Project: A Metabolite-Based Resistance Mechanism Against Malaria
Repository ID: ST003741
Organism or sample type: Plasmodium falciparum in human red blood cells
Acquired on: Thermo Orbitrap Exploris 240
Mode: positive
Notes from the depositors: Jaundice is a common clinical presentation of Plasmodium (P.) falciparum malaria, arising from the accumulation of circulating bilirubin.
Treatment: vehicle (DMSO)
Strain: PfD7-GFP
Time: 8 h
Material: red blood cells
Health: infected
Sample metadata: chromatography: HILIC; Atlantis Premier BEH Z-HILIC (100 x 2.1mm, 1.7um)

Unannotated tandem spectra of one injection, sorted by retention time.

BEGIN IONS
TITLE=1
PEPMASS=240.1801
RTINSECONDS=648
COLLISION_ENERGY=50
97.4073 100
233.4156 95
127.2187 93
78.4122 92
65.1581 88
118.9003 84
94.0314 79
END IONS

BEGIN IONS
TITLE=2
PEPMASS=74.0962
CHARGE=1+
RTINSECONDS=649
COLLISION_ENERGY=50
74.0963 100
46.0650 11
END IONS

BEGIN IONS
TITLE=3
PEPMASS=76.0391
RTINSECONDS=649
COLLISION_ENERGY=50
76.0395 100
63.2648 66
65.6056 64
44.2719 63
END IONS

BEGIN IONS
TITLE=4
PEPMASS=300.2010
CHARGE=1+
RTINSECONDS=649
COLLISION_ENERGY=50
77.2585 100
246.7211 99
63.3535 97
52.6577 95
163.5746 93
130.8729 90
269.8360 89
END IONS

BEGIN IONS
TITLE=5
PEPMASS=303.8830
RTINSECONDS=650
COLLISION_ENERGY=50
91.0541 100
58.0650 43
212.2373 27
END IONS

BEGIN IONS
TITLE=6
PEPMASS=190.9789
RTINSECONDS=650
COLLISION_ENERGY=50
171.5310 100
70.5495 94
46.7632 94
144.1750 89
46.0090 87
END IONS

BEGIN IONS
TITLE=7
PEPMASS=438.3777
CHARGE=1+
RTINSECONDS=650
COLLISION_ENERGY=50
89.0598 100
189.3100 95
115.5525 90
118.2788 89
61.8631 86
101.1395 85
101.6052 85
END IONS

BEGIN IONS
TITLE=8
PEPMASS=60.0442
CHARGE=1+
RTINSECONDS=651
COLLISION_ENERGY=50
60.0443 100
43.0178 38
42.0337 3
END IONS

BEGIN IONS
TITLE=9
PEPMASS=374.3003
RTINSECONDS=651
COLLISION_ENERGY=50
93.5415 100
52.8609 89
152.2363 88
127.9425 85
END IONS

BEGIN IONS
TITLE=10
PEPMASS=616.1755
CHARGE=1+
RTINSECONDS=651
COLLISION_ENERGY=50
498.1515 100
616.1763 81
557.1656 80
497.1438 53
197.0981 19
END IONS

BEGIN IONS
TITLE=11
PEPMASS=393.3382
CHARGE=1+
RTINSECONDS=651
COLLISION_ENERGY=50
322.2533 100
250.1601 29
120.1235 22
114.8608 21
END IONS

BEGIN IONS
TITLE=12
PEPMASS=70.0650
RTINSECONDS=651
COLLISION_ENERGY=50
70.0651 100
43.9608 14
END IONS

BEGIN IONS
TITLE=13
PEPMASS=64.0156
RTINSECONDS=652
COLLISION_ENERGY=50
56.6890 100
END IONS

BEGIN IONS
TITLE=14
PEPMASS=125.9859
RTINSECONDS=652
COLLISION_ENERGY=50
108.0442 100
56.7872 66
113.6485 60
54.3517 57
48.1470 57
END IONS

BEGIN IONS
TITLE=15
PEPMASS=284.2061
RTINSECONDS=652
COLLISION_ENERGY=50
115.3589 100
56.1644 100
70.2411 98
243.8450 94
END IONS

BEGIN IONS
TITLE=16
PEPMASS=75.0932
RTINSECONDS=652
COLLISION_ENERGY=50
47.0684 100
46.0650 96
66.8470 30
42.2886 27
END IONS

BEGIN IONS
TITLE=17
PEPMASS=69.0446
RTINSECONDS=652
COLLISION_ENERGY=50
69.0446 100
65.8909 11
49.0150 10
END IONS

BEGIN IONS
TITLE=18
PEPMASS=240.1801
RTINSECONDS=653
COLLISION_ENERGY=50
58.6738 100
76.9966 90
63.2359 86
52.9495 83
END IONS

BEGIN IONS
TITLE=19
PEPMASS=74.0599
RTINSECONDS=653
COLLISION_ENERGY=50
46.0650 100
END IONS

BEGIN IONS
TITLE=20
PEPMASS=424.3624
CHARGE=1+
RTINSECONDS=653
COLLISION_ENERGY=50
150.3425 100
99.8713 95
54.1641 90
57.8404 81
END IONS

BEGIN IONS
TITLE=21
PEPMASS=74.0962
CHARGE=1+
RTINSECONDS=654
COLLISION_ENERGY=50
74.0963 100
46.0650 10
END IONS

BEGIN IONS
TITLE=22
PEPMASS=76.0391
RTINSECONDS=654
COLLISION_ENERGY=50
66.1699 100
47.3666 100
65.4996 94
62.9033 86
END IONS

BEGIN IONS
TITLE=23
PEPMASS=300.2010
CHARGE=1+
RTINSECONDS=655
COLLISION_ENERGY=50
56.7716 100
220.1958 97
78.6796 77
54.8158 76
89.0590 74
END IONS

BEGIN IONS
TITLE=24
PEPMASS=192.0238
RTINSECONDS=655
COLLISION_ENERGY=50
62.9815 100
192.0240 85
152.1087 74
59.9565 66
END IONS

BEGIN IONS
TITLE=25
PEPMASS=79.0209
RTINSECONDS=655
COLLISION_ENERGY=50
79.0210 100
50.5564 16
END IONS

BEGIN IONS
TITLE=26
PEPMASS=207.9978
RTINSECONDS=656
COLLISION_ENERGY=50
149.0593 100
47.0540 78
192.8572 76
62.7556 75
88.8242 68
END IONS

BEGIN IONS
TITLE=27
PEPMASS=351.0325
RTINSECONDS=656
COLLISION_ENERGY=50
315.0110 100
159.9903 90
64.0464 82
59.0735 82
85.0285 80
61.9947 72
END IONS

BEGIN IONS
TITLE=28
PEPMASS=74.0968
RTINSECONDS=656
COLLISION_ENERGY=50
74.0963 100
46.0650 11
END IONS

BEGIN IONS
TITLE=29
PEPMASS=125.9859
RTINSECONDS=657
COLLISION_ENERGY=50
108.0445 100
76.6279 48
97.3879 46
63.1103 45
61.9409 43
114.8045 42
68.7352 38
END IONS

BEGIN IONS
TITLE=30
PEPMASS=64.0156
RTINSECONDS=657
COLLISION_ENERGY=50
58.8815 100
54.5677 97
60.9855 90
41.1403 83
END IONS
